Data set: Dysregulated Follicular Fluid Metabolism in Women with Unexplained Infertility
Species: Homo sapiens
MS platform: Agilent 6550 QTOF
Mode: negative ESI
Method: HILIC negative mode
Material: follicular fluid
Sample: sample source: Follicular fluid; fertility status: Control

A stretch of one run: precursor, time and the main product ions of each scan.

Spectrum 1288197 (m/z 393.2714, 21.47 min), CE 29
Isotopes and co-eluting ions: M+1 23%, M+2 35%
high [above 25% of base peak]: 339.1953,337.1988
mid [5-25%]: 167.0077,183.0097,134.9843,305.0095,136.0139,165.0894,198.9933,328.9968

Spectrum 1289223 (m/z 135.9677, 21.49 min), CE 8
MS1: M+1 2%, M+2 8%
high [above 25% of base peak]: 135.9666
mid [5-25%]: 100.9220,109.0368,107.9984,105.9577
low [below 5%]: 122.0505

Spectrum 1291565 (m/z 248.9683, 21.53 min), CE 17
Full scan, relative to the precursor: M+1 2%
high [above 25% of base peak]: 248.9682
low [below 5%]: 233.0028,217.9760,192.0036,164.0065,208.0933,161.9704,207.9929

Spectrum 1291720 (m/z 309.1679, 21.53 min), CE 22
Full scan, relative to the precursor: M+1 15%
high [above 25% of base peak]: 183.0085,309.1699,184.0157
mid [5-25%]: 122.9715
low [below 5%]: 119.0459,198.0315,254.0824,138.9663,146.0144,204.9858

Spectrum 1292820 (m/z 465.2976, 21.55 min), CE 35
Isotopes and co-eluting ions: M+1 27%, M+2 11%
high [above 25% of base peak]: 465.2978
mid [5-25%]: 197.9208,305.0209,128.9924,352.9800,395.9747,323.0806,198.0667,400.9350,152.9896

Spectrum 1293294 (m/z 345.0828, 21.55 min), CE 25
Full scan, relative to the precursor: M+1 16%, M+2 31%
high [above 25% of base peak]: 248.9674,119.0143
mid [5-25%]: 280.9817,284.9844,246.0910,121.0088,345.0835,167.0124,299.9783,245.0858

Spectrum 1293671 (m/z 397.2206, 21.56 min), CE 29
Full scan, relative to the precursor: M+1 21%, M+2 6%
high [above 25% of base peak]: 397.2178,339.1945,183.0069
mid [5-25%]: 340.1981,325.1768,122.9711,341.1968,184.0125,273.9780
low [below 5%]: 185.0171

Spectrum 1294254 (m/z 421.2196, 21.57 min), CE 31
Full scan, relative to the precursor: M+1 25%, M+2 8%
high [above 25% of base peak]: 204.9859,119.0141,163.0064,110.8957,364.9692,132.9876,278.9800,118.9934,216.9823,227.0090

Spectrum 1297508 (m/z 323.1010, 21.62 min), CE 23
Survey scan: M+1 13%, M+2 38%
high [above 25% of base peak]: 183.0083
mid [5-25%]: 184.0153,265.1431,197.0228
low [below 5%]: 266.1474,170.0007,253.0879,198.0339,112.9820

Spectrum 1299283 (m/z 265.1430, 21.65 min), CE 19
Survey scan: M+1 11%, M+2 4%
high [above 25% of base peak]: 265.1440
low [below 5%]: 182.9830,171.0000,244.9786,170.9779

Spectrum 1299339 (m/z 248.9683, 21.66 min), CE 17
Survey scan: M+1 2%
high [above 25% of base peak]: 248.9681
low [below 5%]: 189.9863,173.9863,119.0138

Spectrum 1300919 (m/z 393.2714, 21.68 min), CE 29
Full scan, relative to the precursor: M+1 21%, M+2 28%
high [above 25% of base peak]: 339.1961
mid [5-25%]: 183.0065,122.9717,337.1934,271.0146,284.0028,338.1799,204.9880,314.9774
low [below 5%]: 339.1096

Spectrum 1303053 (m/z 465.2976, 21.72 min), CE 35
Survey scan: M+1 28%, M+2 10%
high [above 25% of base peak]: 465.2983
mid [5-25%]: 319.0005,345.9849,206.9849,105.0001,108.9844,322.9866,293.1715,343.0283,142.9882

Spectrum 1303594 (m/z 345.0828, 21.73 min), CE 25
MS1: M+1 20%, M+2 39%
high [above 25% of base peak]: 119.0148,248.9667,245.0927
mid [5-25%]: 124.0005,120.0152,108.9878,246.0917,278.9752,181.9964,137.0226

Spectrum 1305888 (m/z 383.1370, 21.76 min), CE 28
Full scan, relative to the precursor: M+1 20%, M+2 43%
high [above 25% of base peak]: 325.1788
mid [5-25%]: 326.1818,183.0082,311.1637,327.1829,184.0109,312.1686
low [below 5%]: 197.0326,337.3425,318.9754

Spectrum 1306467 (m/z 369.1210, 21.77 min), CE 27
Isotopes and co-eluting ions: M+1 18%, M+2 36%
high [above 25% of base peak]: 311.1632,312.1641
mid [5-25%]: 183.0081,313.1571,184.0155
low [below 5%]: 297.1497,130.9875,248.9625,328.9742,230.9808

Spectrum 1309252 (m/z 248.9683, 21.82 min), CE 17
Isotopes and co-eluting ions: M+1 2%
high [above 25% of base peak]: 248.9675
low [below 5%]: 230.9509,210.9759,200.9726,228.9807,233.0024

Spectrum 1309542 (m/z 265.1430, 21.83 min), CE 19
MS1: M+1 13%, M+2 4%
high [above 25% of base peak]: 265.1431
mid [5-25%]: 217.9984
low [below 5%]: 158.0286,226.9778

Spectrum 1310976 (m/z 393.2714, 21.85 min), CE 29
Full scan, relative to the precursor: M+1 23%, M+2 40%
high [above 25% of base peak]: 339.1923
mid [5-25%]: 356.9762,309.1044,258.9946,252.9865,270.9600,350.3314,130.0901,245.9937,216.0006

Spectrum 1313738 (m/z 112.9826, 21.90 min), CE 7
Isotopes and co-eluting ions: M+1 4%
high [above 25% of base peak]: 112.9814

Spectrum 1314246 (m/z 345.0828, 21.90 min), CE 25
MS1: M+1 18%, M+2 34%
high [above 25% of base peak]: 248.9654,119.0146
mid [5-25%]: 170.9772,215.0460,118.9882,316.9762,245.0897,328.9842,139.0153,148.0155

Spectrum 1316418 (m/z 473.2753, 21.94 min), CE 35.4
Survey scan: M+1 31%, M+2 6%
high [above 25% of base peak]: 473.2750
mid [5-25%]: 205.1557,457.2422
low [below 5%]: 119.0143,265.1440,262.0809,267.1075,399.0194,170.0816,284.9892

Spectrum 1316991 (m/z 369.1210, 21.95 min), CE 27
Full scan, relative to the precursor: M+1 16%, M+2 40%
high [above 25% of base peak]: 311.1635,312.1657
mid [5-25%]: 183.0086,311.1256,297.1434
low [below 5%]: 313.1631,192.9827,298.1512,306.9764,184.0145

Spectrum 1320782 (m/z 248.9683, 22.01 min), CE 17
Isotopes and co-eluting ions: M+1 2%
high [above 25% of base peak]: 248.9684
low [below 5%]: 188.0997

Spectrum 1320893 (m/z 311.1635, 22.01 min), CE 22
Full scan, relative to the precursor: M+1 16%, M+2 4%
high [above 25% of base peak]: 311.1626,183.0089
mid [5-25%]: 184.0156
low [below 5%]: 119.0421,211.0393,197.0218,185.0099,198.0297,183.7980,239.0688

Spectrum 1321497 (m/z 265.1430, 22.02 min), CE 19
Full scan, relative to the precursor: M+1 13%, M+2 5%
high [above 25% of base peak]: 265.1425
mid [5-25%]: 178.9957
low [below 5%]: 205.1154,244.9953,229.0544,248.9765,240.9751,228.9832,111.0053,104.9675

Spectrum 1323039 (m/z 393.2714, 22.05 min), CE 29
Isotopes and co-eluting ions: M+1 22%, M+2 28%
high [above 25% of base peak]: 339.1939
mid [5-25%]: 183.0076,118.9888,356.9898,355.9749,251.9602
low [below 5%]: 335.9997,224.1745,334.9922,339.1445

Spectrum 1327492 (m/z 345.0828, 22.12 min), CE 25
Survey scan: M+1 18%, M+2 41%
high [above 25% of base peak]: 248.9675,119.0139
mid [5-25%]: 175.9897,114.9909,147.0007,158.9816,137.0189,245.0904,170.9831,275.8705

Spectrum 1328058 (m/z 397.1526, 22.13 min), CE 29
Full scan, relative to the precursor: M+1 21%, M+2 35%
high [above 25% of base peak]: 339.1942,340.1973
mid [5-25%]: 183.0072,325.1767,326.1870
low [below 5%]: 184.0096,341.1835,108.9836,122.9735,340.1484

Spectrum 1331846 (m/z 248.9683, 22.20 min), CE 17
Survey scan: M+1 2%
high [above 25% of base peak]: 248.9673
low [below 5%]: 211.0003,134.8771

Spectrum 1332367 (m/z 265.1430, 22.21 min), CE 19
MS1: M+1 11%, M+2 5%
high [above 25% of base peak]: 265.1425
mid [5-25%]: 150.8784,132.9732,116.1146
low [below 5%]: 122.0031,153.9840,214.9868,232.0577,139.0026,222.0525

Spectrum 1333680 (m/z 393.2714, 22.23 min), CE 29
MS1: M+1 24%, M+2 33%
high [above 25% of base peak]: 339.1928
mid [5-25%]: 339.1612,183.0103,192.9976,227.1195,112.9812,292.0600,166.0012,376.9732,249.9819

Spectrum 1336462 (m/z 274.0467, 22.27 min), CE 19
high [above 25% of base peak]: 194.0773,202.0496
mid [5-25%]: 195.0789,119.9807,246.9862,199.9915,110.0499,194.0502,210.9847,228.9858

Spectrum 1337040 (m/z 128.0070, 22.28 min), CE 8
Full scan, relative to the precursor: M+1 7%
high [above 25% of base peak]: 110.9980,128.0055

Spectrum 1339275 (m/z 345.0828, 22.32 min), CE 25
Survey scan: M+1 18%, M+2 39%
high [above 25% of base peak]: 248.9690,119.0145
mid [5-25%]: 109.9915,288.9891,284.9896,328.9652,235.9941,211.9834,164.1045,257.0148

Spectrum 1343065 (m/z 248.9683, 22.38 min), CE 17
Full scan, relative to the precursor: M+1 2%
high [above 25% of base peak]: 248.9686
low [below 5%]: 153.0179

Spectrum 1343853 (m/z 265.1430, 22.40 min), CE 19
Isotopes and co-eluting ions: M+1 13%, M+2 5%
high [above 25% of base peak]: 265.1436
low [below 5%]: 148.0025,206.9848,222.0733,161.9882,108.9241,134.0192,183.0643,178.9912,128.1665

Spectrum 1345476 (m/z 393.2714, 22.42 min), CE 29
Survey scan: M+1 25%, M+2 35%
high [above 25% of base peak]: 339.1942
mid [5-25%]: 352.0026,356.9767,306.9702,208.9985,309.9851,342.9626,335.3235,311.1544,222.0110

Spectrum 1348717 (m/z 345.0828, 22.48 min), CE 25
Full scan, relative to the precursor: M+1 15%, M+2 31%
high [above 25% of base peak]: 119.0131,248.9677
mid [5-25%]: 245.0909,196.9941,238.9898,105.0317,116.9946,120.0121,311.1756,162.0545

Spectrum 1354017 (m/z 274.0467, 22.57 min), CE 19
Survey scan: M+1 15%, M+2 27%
high [above 25% of base peak]: 132.0637,247.0262,115.0882,190.9859,195.0990,235.9831,105.9970,255.0435,119.0119,226.9913

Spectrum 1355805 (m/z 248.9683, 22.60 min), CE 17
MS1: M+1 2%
high [above 25% of base peak]: 248.9677
low [below 5%]: 205.1495,108.9886,199.9952,190.9759

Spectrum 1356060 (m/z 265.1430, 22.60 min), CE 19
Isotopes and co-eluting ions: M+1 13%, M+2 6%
high [above 25% of base peak]: 265.1419
mid [5-25%]: 224.9925
low [below 5%]: 111.0787,156.9842,244.9786,176.9937,204.9875,119.0100,101.0233,178.9880

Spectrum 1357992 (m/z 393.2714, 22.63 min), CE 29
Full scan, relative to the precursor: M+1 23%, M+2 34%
high [above 25% of base peak]: 339.1916,311.1583,196.9806,177.0307,108.8998,332.9940,334.9811,262.0125,199.0236,184.0117

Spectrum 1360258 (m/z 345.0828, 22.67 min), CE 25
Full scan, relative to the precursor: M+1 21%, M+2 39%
high [above 25% of base peak]: 119.0137,248.9683,245.0900,129.0639
mid [5-25%]: 203.0075,280.9653,144.0393,216.9865,284.9659,287.1193

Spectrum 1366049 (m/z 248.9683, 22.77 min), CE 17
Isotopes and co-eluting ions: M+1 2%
high [above 25% of base peak]: 248.9679
low [below 5%]: 167.0661,111.0787

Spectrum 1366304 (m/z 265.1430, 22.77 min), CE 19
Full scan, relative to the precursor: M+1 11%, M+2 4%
high [above 25% of base peak]: 265.1425
mid [5-25%]: 125.0328,201.0264
low [below 5%]: 176.0482,216.9825,216.9607,121.0626,154.9841,140.0306,238.9805

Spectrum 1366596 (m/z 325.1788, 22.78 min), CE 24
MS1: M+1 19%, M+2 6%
high [above 25% of base peak]: 325.1783,183.0085
mid [5-25%]: 184.0131,238.0438,119.0444,185.0138
low [below 5%]: 114.9962,266.9777,185.0036,179.9619

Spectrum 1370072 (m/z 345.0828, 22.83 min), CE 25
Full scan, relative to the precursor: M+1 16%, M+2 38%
high [above 25% of base peak]: 248.9691,119.0131
mid [5-25%]: 245.0866,284.9892,307.9779,271.0008,120.0149,228.9840,117.0130,194.9664

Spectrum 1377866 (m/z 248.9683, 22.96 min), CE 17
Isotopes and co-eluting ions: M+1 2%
high [above 25% of base peak]: 248.9682
low [below 5%]: 220.9849,189.9808,123.0172,208.9961,137.0922

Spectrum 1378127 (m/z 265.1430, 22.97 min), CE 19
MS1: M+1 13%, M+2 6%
high [above 25% of base peak]: 265.1433
low [below 5%]: 127.0500,225.0773,224.0807,128.9883,216.9865,245.0167,145.0315,111.0016,201.0022

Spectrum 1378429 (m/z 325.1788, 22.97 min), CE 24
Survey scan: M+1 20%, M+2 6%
high [above 25% of base peak]: 325.1780,183.0084
mid [5-25%]: 184.0121,185.0204,197.0209,238.0443
low [below 5%]: 154.8798,141.1217,265.1450,119.0475

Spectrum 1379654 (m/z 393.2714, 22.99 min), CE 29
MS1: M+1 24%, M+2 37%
high [above 25% of base peak]: 339.1945
mid [5-25%]: 266.9801,311.1598,184.0198,272.0024,290.9648,122.0241,348.9948,330.9326,157.0668
